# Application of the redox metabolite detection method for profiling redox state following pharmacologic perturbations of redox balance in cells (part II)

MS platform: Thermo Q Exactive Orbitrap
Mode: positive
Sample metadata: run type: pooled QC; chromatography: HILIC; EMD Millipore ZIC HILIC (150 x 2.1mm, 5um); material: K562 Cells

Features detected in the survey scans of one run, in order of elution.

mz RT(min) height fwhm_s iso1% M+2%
157.122 4.55 3.3e4 9 - -
840.910 4.55 3.2e4 11 - -
852.886 4.58 1.6e5 28 41 38
227.124 4.58 1.5e5 9 - -
289.055 4.58 1.2e5 15 - -
115.063 4.58 1.0e5 15 - -
252.997 4.58 8.8e4 275 - -
325.153 4.58 8.7e4 11 - -
152.128 4.58 8.2e4 275 - -
324.216 4.58 7.6e4 78 - -
333.334 4.58 7.3e4 113 - -
227.138 4.58 6.1e4 17 - -
143.081 4.58 5.9e4 26 - -
286.212 4.58 5.8e4 72 - -
273.253 4.58 5.8e4 76 - -
447.346 4.58 5.7e4 50 - -
193.158 4.58 5.5e4 19 - -
186.196 4.58 5.5e4 74 - -
169.122 4.58 5.4e4 13 - -
226.159 4.58 5.2e4 85 - -
230.174 4.58 5.2e4 43 - -
102.091 4.58 5.0e4 43 - -
191.110 4.58 4.9e4 41 - -
73.065 4.58 4.6e4 9 - -
114.070 4.58 4.5e4 9 - -
360.310 4.58 4.2e4 17 - -
318.154 4.58 3.8e4 15 - -
278.202 4.58 3.6e4 9 - -
185.117 4.58 3.1e4 9 - -
334.112 4.62 1.5e5 13 - -
434.334 4.62 6.1e4 72 - -
173.201 4.62 5.8e4 65 - -
570.456 4.62 4.5e4 13 - -
253.179 4.62 4.0e4 15 - -
125.096 4.62 3.6e4 30 - -
236.072 4.62 3.5e4 9 - -
144.065 4.62 3.3e4 11 - -
358.232 4.65 1.7e5 96 - -
125.071 4.65 1.1e5 157 - -
195.101 4.65 7.8e4 260 - -
132.065 4.65 5.6e4 61 - -
400.305 4.65 4.2e4 19 - -
256.263 4.65 4.2e4 13 - -
789.617 4.65 3.9e4 19 - -
416.372 4.65 3.6e4 13 - -
189.123 4.65 3.3e4 9 - -
103.054 4.69 1.7e5 13 - -
149.059 4.69 1.7e5 17 - -
858.895 4.69 1.5e5 28 46 -
126.101 4.69 1.4e5 15 - -
147.091 4.69 9.7e4 87 - -
131.049 4.69 9.7e4 15 - -
166.093 4.69 9.3e4 11 - -
172.097 4.69 6.2e4 179 - -
429.278 4.69 5.8e4 87 - -
738.622 4.69 5.3e4 19 - -
358.200 4.69 5.3e4 98 - -
204.087 4.69 5.1e4 47 - -
562.057 4.69 4.5e4 9 - -
442.938 4.69 4.4e4 35 - -
226.082 4.69 4.1e4 11 - -
229.199 4.69 3.9e4 15 - -
200.091 4.69 3.7e4 9 - -
322.294 4.69 3.7e4 11 - -
272.258 4.69 3.6e4 15 - -
229.154 4.73 1.3e5 19 - -
86.060 4.73 1.2e5 28 - -
652.030 4.73 1.1e5 41 - -
476.394 4.73 9.2e4 87 - -
364.136 4.73 8.6e4 82 - -
190.086 4.73 7.9e4 15 - -
118.065 4.73 7.0e4 17 - -
117.091 4.73 6.3e4 187 - -
298.114 4.73 6.2e4 19 - -
120.077 4.73 5.1e4 9 - -
167.083 4.73 5.0e4 9 - -
244.117 4.73 5.0e4 24 - -
156.077 4.73 4.9e4 43 - -
120.076 4.73 4.5e4 11 - -
198.149 4.73 3.7e4 11 - -
166.079 4.76 9.6e4 15 - -
142.122 4.76 7.7e4 69 - -
193.143 4.76 7.2e4 170 - -
304.175 4.76 3.8e4 11 - -
290.123 4.76 3.5e4 17 - -
161.107 4.76 3.4e4 9 - -
336.105 4.76 3.1e4 9 - -
441.946 4.80 9.6e4 52 - -
209.153 4.80 7.9e4 220 - -
289.248 4.80 7.7e4 93 - -
142.086 4.80 6.1e4 56 - -
265.179 4.80 5.7e4 83 - -
306.180 4.80 3.9e4 15 - -
215.157 4.80 3.8e4 11 - -
113.060 4.80 3.4e4 15 - -
228.122 4.83 6.5e4 119 - -
456.916 4.83 6.2e4 30 - -
194.140 4.83 6.1e4 203 - -
212.164 4.83 5.1e4 172 - -
128.070 4.83 4.9e4 57 - -
318.154 4.83 4.2e4 17 - -
177.091 4.83 3.7e4 13 - -
245.149 4.83 3.2e4 15 - -
515.412 4.83 3.1e4 11 - -
136.112 4.83 2.8e4 15 - -
294.154 4.87 1.7e5 26 - -
100.076 4.87 6.8e4 93 - -
156.065 4.87 6.1e4 11 - -
98.984 4.87 4.4e4 74 - -
139.098 4.87 3.9e4 15 - -
360.310 4.87 3.9e4 9 - -
125.107 4.87 3.8e4 9 - -
208.169 4.91 1.1e5 277 - -
151.112 4.91 8.3e4 264 - -
144.065 4.91 8.2e4 35 - -
276.143 4.91 6.3e4 22 - -
570.456 4.91 3.9e4 13 - -
200.092 4.91 3.8e4 9 - -
533.386 4.91 3.5e4 24 - -
151.096 4.94 1.6e5 270 - -
227.175 4.94 1.2e5 196 - -
513.356 4.94 7.6e4 41 - -
225.196 4.94 6.6e4 104 - -
465.376 4.94 5.9e4 78 - -
684.201 4.94 5.4e4 52 - -
386.989 4.94 4.1e4 11 - -
262.143 4.94 4.1e4 28 - -
399.394 4.94 4.1e4 15 - -
297.241 4.94 3.7e4 28 - -
782.958 4.94 3.6e4 13 - -
256.263 4.94 3.5e4 35 - -
416.372 4.94 3.4e4 28 - -
359.236 4.94 3.4e4 9 - -
168.138 4.94 2.9e4 9 - -
143.154 4.98 1.9e5 67 - -
772.970 4.98 1.4e5 15 32 -
794.952 4.98 7.6e4 13 - -
336.325 4.98 6.6e4 109 - -
403.304 4.98 6.5e4 61 - -
424.944 4.98 5.8e4 17 - -
123.117 4.98 5.7e4 179 - -
611.183 4.98 5.3e4 35 - -
446.347 4.98 5.2e4 65 - -
283.174 4.98 5.1e4 61 - -
156.138 4.98 5.0e4 153 - -
561.473 4.98 4.6e4 28 - -
155.118 4.98 4.6e4 41 - -
427.073 4.98 4.6e4 11 - -
227.138 4.98 4.5e4 11 - -
196.126 4.98 4.3e4 28 - -
708.484 4.98 3.9e4 9 - -
848.903 4.98 3.9e4 9 - -
186.149 4.98 3.9e4 20 - -
153.127 4.98 3.8e4 13 - -
294.227 4.98 3.5e4 35 - -
478.388 4.98 3.4e4 20 - -
474.378 5.01 1.2e5 93 28 -
374.062 5.01 1.1e5 157 - -
826.924 5.01 1.1e5 22 - -
436.341 5.01 9.8e4 148 - -
712.606 5.01 5.4e4 54 - -
278.202 5.01 4.0e4 39 - -
229.199 5.01 3.5e4 55 - -
372.065 5.05 1.2e5 183 - -
459.415 5.05 8.9e4 61 - -
492.404 5.05 7.3e4 85 - -
620.058 5.05 6.3e4 13 - -
240.180 5.05 5.5e4 37 - -
470.945 5.05 5.4e4 15 - -
310.310 5.05 5.0e4 59 - -
410.185 5.05 4.8e4 37 - -
330.263 5.05 4.5e4 28 - -
344.315 5.05 4.2e4 39 - -
180.102 5.05 3.9e4 15 - -
140.126 5.05 3.7e4 50 - -
424.362 5.05 3.3e4 13 - -
446.926 5.05 3.2e4 11 - -
252.122 5.05 3.1e4 9 - -
233.174 5.05 3.1e4 15 - -
458.346 5.05 3.0e4 11 - -
665.463 5.05 2.8e4 9 - -
195.138 5.05 2.7e4 11 - -
112.050 5.09 1.6e5 17 - -
358.294 5.09 6.9e4 128 - -
172.133 5.09 6.6e4 266 - -
250.188 5.09 4.6e4 28 - -
272.258 5.09 4.4e4 15 - -
217.107 5.09 3.4e4 11 - -
117.138 5.09 3.3e4 26 - -
215.157 5.09 2.8e4 15 - -
462.925 5.12 1.1e5 22 - -
352.320 5.12 5.6e4 78 - -
206.066 5.12 3.3e4 9 - -
74.099 5.16 6.5e4 11 - -
170.117 5.16 4.1e4 24 - -
240.084 5.16 4.0e4 24 - -
709.513 5.16 3.7e4 13 - -
186.944 5.16 3.4e4 9 - -
120.065 5.16 3.4e4 15 - -
178.035 5.16 3.3e4 11 - -
236.112 5.16 3.0e4 17 - -
142.062 5.20 1.7e5 13 - -
234.917 5.20 6.6e4 13 - -
178.086 5.20 5.8e4 11 - -
211.180 5.20 5.0e4 24 - -
663.452 5.20 4.7e4 59 - -
166.107 5.20 4.6e4 70 - -
136.076 5.20 4.6e4 31 - -
502.373 5.20 4.1e4 35 - -
253.179 5.20 4.0e4 22 - -
296.051 5.20 3.8e4 11 - -
131.118 5.20 3.7e4 9 - -
674.011 5.20 3.6e4 22 - -
211.199 5.20 3.5e4 9 - -
126.091 5.20 3.0e4 11 - -
710.590 5.20 2.9e4 11 - -
678.475 5.20 2.6e4 9 - -
262.164 5.23 6.8e4 26 - -
102.091 5.27 4.7e4 109 - -
73.065 5.27 3.7e4 50 - -
304.175 5.27 3.5e4 17 - -
209.092 5.31 1.2e5 17 - -
209.068 5.31 1.0e5 17 - -
203.102 5.31 8.1e4 15 - -
155.106 5.31 7.2e4 272 - -
132.097 5.31 6.4e4 11 - -
212.084 5.31 5.0e4 35 - -
89.060 5.31 4.9e4 52 - -
242.284 5.31 4.5e4 24 - -
200.164 5.31 4.5e4 148 - -
570.456 5.31 4.2e4 52 - -
126.055 5.31 4.0e4 44 - -
126.066 5.31 4.0e4 17 - -
192.065 5.31 3.8e4 11 - -
746.601 5.31 3.7e4 9 - -
272.258 5.31 3.7e4 31 - -
267.171 5.31 3.3e4 15 - -
370.233 5.34 1.0e5 11 - -
144.102 5.34 9.3e4 22 - -
594.020 5.34 8.3e4 15 - -
212.106 5.34 7.2e4 35 - -
132.107 5.34 6.8e4 11 - -
257.152 5.34 6.1e4 31 - -
435.106 5.34 6.0e4 11 - -
129.066 5.34 5.7e4 11 - -
171.099 5.34 5.7e4 65 - -
111.055 5.34 5.0e4 26 - -
125.096 5.34 4.9e4 33 - -
251.068 5.34 4.9e4 17 - -
342.169 5.34 4.6e4 9 - -
388.058 5.34 4.5e4 11 - -
252.101 5.34 4.4e4 11 - -
447.347 5.34 4.1e4 22 - -
336.104 5.34 3.9e4 9 - -
762.589 5.34 3.8e4 11 - -
409.135 5.34 3.8e4 15 - -
187.107 5.34 3.8e4 13 - -
332.279 5.34 3.7e4 22 - -
228.207 5.34 3.6e4 37 - -
177.091 5.34 3.4e4 9 - -
372.100 5.34 3.2e4 15 - -
103.131 5.34 3.0e4 13 - -
329.141 5.38 1.8e5 13 - -
236.124 5.38 1.2e5 17 - -
387.153 5.38 1.0e5 17 - -
369.134 5.38 9.3e4 11 - -
282.029 5.38 8.8e4 22 - -
132.098 5.38 7.4e4 9 - -
228.097 5.38 7.2e4 17 - -
347.140 5.38 5.2e4 11 - -
348.174 5.38 5.1e4 13 - -
616.000 5.38 4.8e4 15 - -
432.237 5.38 4.8e4 46 - -
468.298 5.38 4.8e4 15 - -
245.149 5.38 4.6e4 26 - -
444.269 5.38 3.9e4 11 - -
136.112 5.38 3.7e4 9 - -
213.094 5.38 3.3e4 50 - -
142.948 5.38 3.2e4 20 - -
416.372 5.38 3.0e4 9 - -
113.060 5.38 2.8e4 9 - -
445.164 5.41 5.9e4 17 - -
204.087 5.41 4.4e4 48 - -
262.143 5.41 3.8e4 9 - -
316.187 5.41 3.8e4 17 - -
198.149 5.41 3.4e4 13 - -
360.310 5.41 3.3e4 17 - -
280.104 5.41 3.0e4 9 - -
376.059 5.41 2.8e4 9 - -
281.085 5.45 6.8e4 13 - -
186.149 5.45 3.7e4 22 - -
118.122 5.45 3.2e4 15 - -
577.412 5.45 3.1e4 9 - -
74.098 5.49 7.0e4 13 - -
227.139 5.49 4.1e4 28 - -
284.206 5.49 4.0e4 15 - -
164.930 5.49 3.6e4 33 - -
212.032 5.52 8.4e4 46 - -
259.103 5.52 6.4e4 20 - -
387.994 5.52 4.2e4 9 - -
561.473 5.52 4.1e4 46 - -
196.126 5.52 3.9e4 24 - -
215.223 5.52 3.9e4 13 - -
197.153 5.52 3.4e4 26 - -
736.540 5.52 2.9e4 9 - -
195.138 5.52 2.7e4 13 - -
74.098 5.56 1.3e5 11 - -
144.927 5.56 1.1e5 24 - -
173.092 5.56 8.2e4 13 - -
204.113 5.56 7.1e4 13 - -
227.086 5.56 6.0e4 17 - -
296.051 5.56 5.4e4 20 - -
215.076 5.56 4.8e4 28 - -
274.910 5.56 4.3e4 9 - -
289.273 5.56 4.0e4 9 - -
250.188 5.56 3.8e4 24 - -
546.399 5.56 3.6e4 41 - -
340.284 5.56 3.5e4 13 - -
330.263 5.56 3.5e4 15 - -
202.118 5.56 3.3e4 18 - -
158.081 5.60 1.2e5 24 - -
234.917 5.60 1.1e5 15 - -
168.946 5.60 6.2e4 28 - -
166.975 5.60 5.9e4 44 - -
384.402 5.60 4.7e4 61 - -
256.058 5.60 4.2e4 17 - -
149.060 5.60 3.5e4 9 - -
202.921 5.60 2.9e4 9 - -
100.039 5.60 2.7e4 9 - -
186.944 5.63 6.5e4 15 - -
85.028 5.63 4.4e4 9 - -
732.551 5.63 3.4e4 9 - -
332.185 5.63 3.0e4 15 - -
456.306 5.63 2.7e4 9 - -
154.086 5.67 4.5e4 31 - -
577.412 5.67 3.9e4 9 - -
155.118 5.67 3.7e4 17 - -
590.424 5.67 3.1e4 13 - -
157.122 5.67 2.9e4 11 - -
234.056 5.71 6.2e4 39 - -
322.022 5.71 6.1e4 33 - -
160.097 5.71 4.6e4 13 - -
251.054 5.71 3.9e4 11 - -
251.068 5.71 3.8e4 11 - -
788.612 5.71 2.9e4 9 - -
329.141 5.74 1.4e5 9 - -
130.086 5.74 1.2e5 15 - -
236.124 5.74 1.2e5 15 - -
235.090 5.74 7.7e4 13 - -
112.050 5.74 7.1e4 15 - -
347.140 5.74 5.3e4 9 - -
257.152 5.74 5.1e4 13 - -
252.101 5.74 4.8e4 9 - -
213.159 5.74 4.7e4 35 - -
142.086 5.74 4.6e4 44 - -
262.143 5.74 3.9e4 18 - -
106.086 5.74 3.2e4 11 - -
148.060 5.74 2.6e4 9 - -
687.214 5.78 1.4e5 20 41 -
132.107 5.78 5.5e4 9 - -
159.065 5.78 4.1e4 11 - -
153.091 5.78 3.9e4 57 - -
513.355 5.78 3.9e4 9 - -
156.077 5.78 3.9e4 17 - -
180.102 5.78 3.5e4 33 - -
476.198 5.78 3.2e4 13 - -
738.621 5.78 3.0e4 13 - -
119.085 5.82 1.1e5 26 - -
370.233 5.82 9.9e4 17 - -
425.300 5.82 6.1e4 9 - -
394.352 5.82 5.5e4 50 - -
165.051 5.82 5.4e4 9 - -
432.950 5.82 5.2e4 11 - -
177.148 5.82 4.7e4 20 - -
92.110 5.82 3.9e4 9 - -
168.123 5.82 3.7e4 15 - -
101.060 5.82 3.4e4 11 - -
150.128 5.82 3.2e4 9 - -
372.101 5.82 2.9e4 13 - -
118.090 5.85 9.9e4 13 - -
107.967 5.85 4.9e4 9 - -
352.320 5.85 4.2e4 48 - -
115.075 5.85 3.8e4 26 - -
197.153 5.85 3.6e4 15 - -
241.079 5.89 1.9e5 11 - -
348.994 5.89 1.6e5 9 - -
388.986 5.89 8.3e4 11 - -
213.123 5.89 7.5e4 35 - -
583.975 5.89 7.4e4 11 - -
319.054 5.89 6.6e4 15 - -
288.191 5.89 6.2e4 13 - -
238.180 5.89 6.1e4 260 - -
600.074 5.89 5.8e4 9 - -
193.158 5.89 5.0e4 79 - -
168.011 5.89 4.9e4 13 - -
622.055 5.89 4.9e4 11 - -
143.106 5.89 4.4e4 24 - -
447.346 5.89 4.4e4 31 - -
297.242 5.89 4.2e4 31 - -
310.310 5.89 4.0e4 13 - -
